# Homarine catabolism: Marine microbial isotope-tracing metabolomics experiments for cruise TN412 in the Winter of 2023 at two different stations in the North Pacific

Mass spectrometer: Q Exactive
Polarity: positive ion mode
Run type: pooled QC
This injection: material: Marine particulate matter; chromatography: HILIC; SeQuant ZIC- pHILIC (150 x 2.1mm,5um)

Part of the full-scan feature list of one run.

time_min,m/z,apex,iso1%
12.09,145.050,3.9e4,-
12.09,240.142,3.9e4,-
12.09,234.185,3.8e4,-
12.09,400.244,3.5e4,-
12.12,60.058,5.0e4,-
12.13,500.949,4.0e4,-
12.13,149.083,3.7e4,-
12.15,133.061,1.2e5,-
12.15,95.050,1.0e5,-
12.17,116.107,4.4e4,-
12.17,236.074,3.5e4,-
12.17,224.037,3.2e4,-
12.18,245.099,8.2e4,48
12.21,360.150,2.2e5,-
12.21,266.124,3.8e4,-
12.21,648.886,3.5e4,-
12.21,125.108,3.4e4,-
12.21,84.064,3.2e4,-
12.23,365.105,6.6e4,-
12.23,365.093,5.7e4,-
12.24,104.107,2.5e5,-
12.24,120.972,3.5e4,-
12.26,98.072,2.9e5,-
12.26,90.055,2.4e5,-
12.26,122.007,2.1e5,-
12.27,416.979,3.6e4,-
12.27,114.956,3.5e4,-
12.29,82.538,3.1e5,-
12.29,149.023,3.1e5,-
12.29,179.997,5.1e4,-
12.32,267.976,3.3e4,-
12.32,603.893,3.3e4,-
12.34,86.061,2.0e5,-
12.34,150.027,3.6e4,-
12.35,77.039,4.6e4,-
12.35,87.045,4.0e4,-
12.37,94.546,1.6e5,-
12.38,148.060,2.4e5,-
12.38,275.091,5.2e4,-
12.38,215.088,4.0e4,-
12.38,178.123,3.9e4,-
12.38,240.986,3.2e4,-
12.40,348.070,6.9e4,-
12.41,82.538,3.2e5,-
12.41,61.040,2.7e5,-
12.41,101.028,3.6e4,-
12.43,88.040,3.5e4,-
12.44,102.092,1.6e5,-
12.47,60.058,5.4e4,-
12.47,169.046,3.3e4,-
12.49,106.050,3.6e5,-
12.49,95.050,1.1e5,-
12.49,125.020,8.2e4,-
12.50,179.093,3.6e5,-
12.50,113.071,3.5e5,-
12.50,85.077,3.4e5,-
12.50,138.066,3.2e5,-
12.50,125.082,3.1e5,-
12.50,156.077,3.0e5,-
12.50,114.066,3.0e5,-
12.50,152.082,2.7e5,-
12.50,87.092,2.6e5,-
12.50,125.071,2.4e5,-
12.50,128.082,2.4e5,-
12.50,100.051,2.2e5,-
12.50,111.056,2.2e5,-
12.50,111.092,2.2e5,-
12.50,116.082,2.1e5,-
12.50,108.056,2.1e5,-
12.50,166.098,1.8e5,-
12.50,109.076,1.8e5,-
12.50,115.087,1.8e5,-
12.50,127.087,1.7e5,-
12.50,165.114,1.5e5,-
12.50,89.071,1.5e5,-
12.50,176.093,1.5e5,-
12.50,69.045,1.4e5,-
12.50,142.061,1.4e5,-
12.50,100.040,1.4e5,-
12.50,207.124,1.4e5,-
12.50,206.104,1.3e5,-
12.50,87.056,1.3e5,-
12.50,195.088,1.1e5,-
12.50,103.087,1.1e5,-
12.50,96.056,1.1e5,-
12.50,129.066,1.1e5,-
12.50,85.040,9.1e4,-
12.50,210.098,8.0e4,-
12.50,111.067,7.7e4,-
12.50,234.134,7.6e4,-
12.50,195.124,7.3e4,-
12.50,143.003,7.3e4,-
12.50,157.097,7.2e4,-
12.50,236.113,7.1e4,-
12.50,198.997,6.2e4,-
12.50,120.056,6.1e4,-
12.50,91.051,6.1e4,-
12.50,72.045,5.9e4,-
12.50,88.051,5.0e4,-
12.50,71.061,4.4e4,-
12.50,93.045,4.2e4,-
12.50,397.971,3.6e4,-
12.52,238.052,4.5e4,-
12.54,76.040,1.4e5,-
12.54,225.043,4.1e4,-
12.55,180.062,8.1e4,-
12.55,190.071,5.1e4,-
12.57,118.061,1.1e5,-
12.57,216.063,6.9e4,-
12.57,102.034,3.3e4,-
12.60,370.991,4.1e4,-
12.61,84.045,2.3e5,-
12.61,285.144,1.1e5,-
12.63,94.546,1.4e5,-
12.63,175.071,7.9e4,-
12.63,97.089,3.3e4,-
12.64,95.546,3.2e4,-
12.66,314.001,9.9e4,-
12.66,285.646,4.1e4,-
12.67,233.038,4.6e4,-
12.69,91.055,1.2e5,-
12.70,84.056,3.7e5,-
12.70,136.087,3.1e5,-
12.70,126.066,3.0e5,-
12.70,117.066,2.8e5,-
12.70,88.076,2.6e5,-
12.70,113.071,2.6e5,-
12.70,85.077,2.3e5,-
12.70,125.071,2.1e5,-
12.70,74.061,2.0e5,-
12.70,149.082,1.8e5,-
12.70,138.066,1.8e5,-
12.70,128.082,1.8e5,-
12.70,156.077,1.8e5,-
12.70,114.066,1.7e5,-
12.70,89.071,1.7e5,-
12.70,100.051,1.7e5,-
12.70,176.093,1.6e5,-
12.70,135.067,1.4e5,-
12.70,108.056,1.4e5,-
12.70,90.092,1.3e5,-
12.70,202.108,1.2e5,-
12.70,111.092,1.2e5,-
12.70,142.061,1.2e5,-
12.70,115.087,1.1e5,-
12.70,166.098,1.1e5,-
12.70,127.087,1.1e5,-
12.70,165.114,1.1e5,-
12.70,109.076,1.1e5,-
12.70,103.087,9.9e4,-
12.70,69.045,9.4e4,-
12.70,100.040,8.7e4,-
12.70,106.087,7.8e4,-
12.70,129.066,7.6e4,-
12.70,168.077,7.0e4,-
12.70,236.113,7.0e4,-
12.70,198.996,3.8e4,-
12.70,121.076,3.6e4,-
12.70,133.060,3.3e4,-
12.72,151.071,1.1e5,-
12.72,131.047,1.1e5,-
12.73,211.056,2.4e5,-
12.73,102.055,2.4e5,-
12.73,89.055,1.6e5,-
12.73,153.071,1.5e5,-
12.73,136.064,1.3e5,-
12.73,152.068,1.1e5,-
12.73,88.058,1.1e5,-
12.73,85.042,1.1e5,-
12.73,292.063,9.5e4,-
12.73,229.067,6.6e4,-
12.73,165.051,5.0e4,-
12.73,213.054,4.1e4,-
12.73,350.053,3.8e4,-
12.73,135.060,3.6e4,-
12.73,293.064,3.5e4,-
12.73,107.066,3.2e4,-
12.75,159.076,2.1e5,-
12.75,252.083,1.1e5,-
12.75,291.029,3.9e4,-
12.76,98.072,2.8e5,-
12.76,152.074,8.9e4,-
12.76,357.027,4.1e4,-
12.76,134.063,3.7e4,-
12.76,109.102,3.3e4,-
12.78,176.103,2.5e5,10
12.78,259.031,8.9e4,-
12.79,82.538,3.1e5,-
12.79,214.971,3.4e4,-
12.84,223.987,5.8e4,-
12.84,392.288,4.3e4,-
12.84,144.066,3.8e4,-
12.84,248.170,3.4e4,-
12.87,184.073,2.1e5,11
12.87,91.543,5.5e4,-
12.89,95.050,1.1e5,-
12.89,336.096,6.6e4,-
12.89,116.989,5.4e4,-
12.89,236.074,3.8e4,-
12.90,162.076,7.9e4,-
12.90,196.961,3.6e4,-
12.92,124.038,1.3e5,-
12.92,454.961,4.1e4,-
12.93,126.041,1.3e5,-
12.95,240.022,2.1e5,-
12.95,125.045,1.5e5,-
12.95,396.970,7.7e4,-
12.95,397.971,4.3e4,-
12.95,313.144,4.1e4,-
12.97,60.058,5.0e4,-
12.97,455.962,3.2e4,-
12.98,134.045,1.8e5,-
13.00,197.041,3.8e4,-
13.01,201.039,9.5e4,-
13.01,166.071,8.1e4,-
13.01,95.024,6.7e4,-
13.01,279.001,5.6e4,-
13.01,221.023,5.4e4,-
13.01,360.150,5.0e4,-
13.03,88.040,3.3e4,-
13.04,151.035,7.9e4,-
13.06,314.997,1.0e5,-
13.06,114.559,5.2e4,-
13.06,140.021,3.3e4,-
13.07,60.058,6.2e4,-
13.09,86.097,1.8e5,-
13.09,180.044,6.1e4,-
13.10,94.546,1.7e5,-
13.10,112.051,4.5e4,-
13.12,626.910,3.4e4,-
13.15,226.021,1.1e5,-
13.15,271.008,6.2e4,-
13.15,198.008,3.9e4,-
13.15,111.039,3.3e4,-
13.15,111.092,3.3e4,-
13.17,241.019,2.3e5,-
13.17,124.004,4.6e4,-
13.17,329.964,3.8e4,-
13.18,167.068,7.8e4,-
13.18,142.048,3.7e4,-
13.18,123.007,3.6e4,-
13.18,275.135,3.6e4,-
13.18,817.821,3.3e4,-
13.20,185.026,4.7e4,-
13.22,94.546,1.6e5,-
13.25,131.118,3.8e4,-
13.25,280.999,3.5e4,-
13.26,138.027,6.2e4,-
13.26,165.064,4.5e4,-
13.26,500.949,4.4e4,-
13.26,438.998,3.5e4,-
13.29,199.041,3.2e5,-
13.29,270.012,6.3e4,-
13.29,156.991,3.3e4,-
13.31,110.097,3.4e4,-
13.34,84.064,4.4e4,-
13.34,313.143,3.6e4,-
13.35,165.071,2.2e5,-
13.35,200.042,8.3e4,-
13.35,542.940,5.4e4,-
13.35,439.995,4.0e4,-
13.37,143.055,3.9e4,-
13.39,124.087,1.9e5,-
13.40,72.081,1.4e5,-
13.40,242.020,6.8e4,-
13.40,70.066,6.8e4,-
13.40,437.997,6.3e4,-
13.40,223.056,5.1e4,-
13.40,97.040,4.8e4,-
13.40,183.033,3.6e4,-
13.40,263.036,3.2e4,-
13.42,313.000,2.8e5,-
13.42,82.538,2.2e5,-
13.42,144.982,2.1e5,-
13.42,197.008,1.5e5,-
13.42,318.112,1.3e5,-
13.42,227.018,1.2e5,-
13.42,113.110,9.6e4,-
13.42,146.980,9.6e4,-
13.42,112.062,8.1e4,-
13.42,102.034,4.2e4,-
13.43,142.054,1.2e5,-
13.43,76.076,6.6e4,-
13.43,280.002,4.1e4,-
13.45,96.045,3.9e4,-
13.47,95.050,1.1e5,-
13.48,98.072,3.5e5,-
13.48,73.077,2.7e5,-
13.48,101.071,1.7e5,-
13.48,90.092,1.3e5,-
13.48,140.082,1.1e5,-
13.48,137.082,9.9e4,-
13.48,102.067,7.4e4,-
13.48,128.082,3.7e4,-
13.50,73.532,6.6e4,-
13.50,320.109,4.9e4,-
13.51,167.047,7.1e4,-
13.51,182.078,4.7e4,-
13.51,499.952,3.9e4,-
13.51,415.982,3.9e4,-
13.53,101.026,1.1e5,-
13.53,603.894,3.4e4,-
13.54,95.050,1.2e5,-
13.56,61.040,2.9e5,-
13.56,197.995,5.4e4,-
13.56,161.096,5.3e4,-
13.57,217.006,5.5e4,-
13.57,218.003,5.2e4,-
13.57,98.978,4.4e4,-
13.59,92.037,3.5e5,-
13.59,99.056,1.3e5,-
13.60,239.985,8.7e4,-
13.60,60.058,4.9e4,-
13.62,113.109,9.5e4,-
13.62,353.981,3.6e4,-
13.65,142.002,1.1e5,-
13.68,152.055,9.1e4,-
13.73,480.940,3.8e4,-
13.76,135.029,3.2e4,-
13.78,95.050,1.2e5,-
13.78,85.077,1.0e5,-
13.79,269.010,2.1e5,-
13.79,116.989,7.7e4,-
13.79,604.895,3.6e4,-
13.81,60.045,1.1e5,-
13.81,113.109,8.1e4,-
13.82,118.035,1.5e5,-
13.82,126.041,1.1e5,-
13.82,108.056,3.3e4,-
13.84,96.089,1.5e5,-
13.85,112.051,3.9e4,-
13.85,114.066,3.4e4,-
13.87,60.058,4.6e4,-
13.88,370.991,3.8e4,-
13.91,226.180,3.3e4,-
13.93,74.061,2.0e5,-
13.94,83.015,3.0e5,-
13.94,125.020,8.5e4,-
13.94,243.016,3.9e4,-
13.96,77.039,4.8e4,-
13.99,113.109,7.8e4,-
13.99,543.941,3.5e4,-
14.01,94.546,1.8e5,-
14.01,498.950,7.5e4,-
14.02,320.109,3.4e4,-
14.04,61.040,3.5e5,-
14.04,112.062,6.0e4,-
14.04,60.058,4.4e4,-
14.05,113.109,8.0e4,-
14.05,114.559,3.8e4,-
14.07,649.883,4.9e4,62
14.07,248.170,3.3e4,-
14.07,324.077,3.3e4,-
14.10,95.050,1.3e5,-
14.11,144.982,1.3e5,-
14.11,308.990,5.4e4,-
14.13,648.885,4.9e4,-
14.14,160.012,1.1e5,-
14.17,319.114,3.6e4,-
14.19,95.050,1.2e5,-
14.19,712.878,3.9e4,-
14.22,216.095,4.6e4,-
14.22,60.058,4.1e4,-
14.24,74.061,1.7e5,-
14.24,176.025,4.9e4,-
14.24,626.910,3.6e4,-
14.25,95.050,1.2e5,-
14.25,438.998,3.7e4,-
14.28,102.022,2.4e5,-
14.28,503.912,5.1e4,-
14.28,101.028,3.8e4,-
14.30,241.155,5.2e4,-
14.33,353.936,3.2e4,-
14.36,182.077,3.3e4,-
14.36,628.909,3.2e4,-
14.37,501.914,6.7e4,-
14.39,112.051,4.1e4,-
14.42,647.884,5.4e4,-
14.42,368.098,3.6e4,-
14.43,216.005,1.2e5,-
14.43,605.893,3.4e4,-
14.45,61.040,2.8e5,-
14.53,98.072,2.8e5,-
14.53,94.546,1.4e5,-
14.53,231.983,7.7e4,-
14.54,352.980,6.2e4,-
14.54,101.028,4.1e4,-
14.59,214.971,4.5e4,-
14.59,134.999,4.1e4,-
14.59,196.961,3.7e4,-
14.59,236.953,3.2e4,-
14.60,101.026,2.2e5,-
14.60,216.095,4.8e4,-
14.62,84.012,3.4e5,-
14.62,83.018,5.5e4,-
14.63,164.128,4.5e4,-
14.65,60.058,5.0e4,-
14.68,142.048,3.3e4,-
14.70,190.956,5.0e4,-
14.71,73.077,1.7e5,-
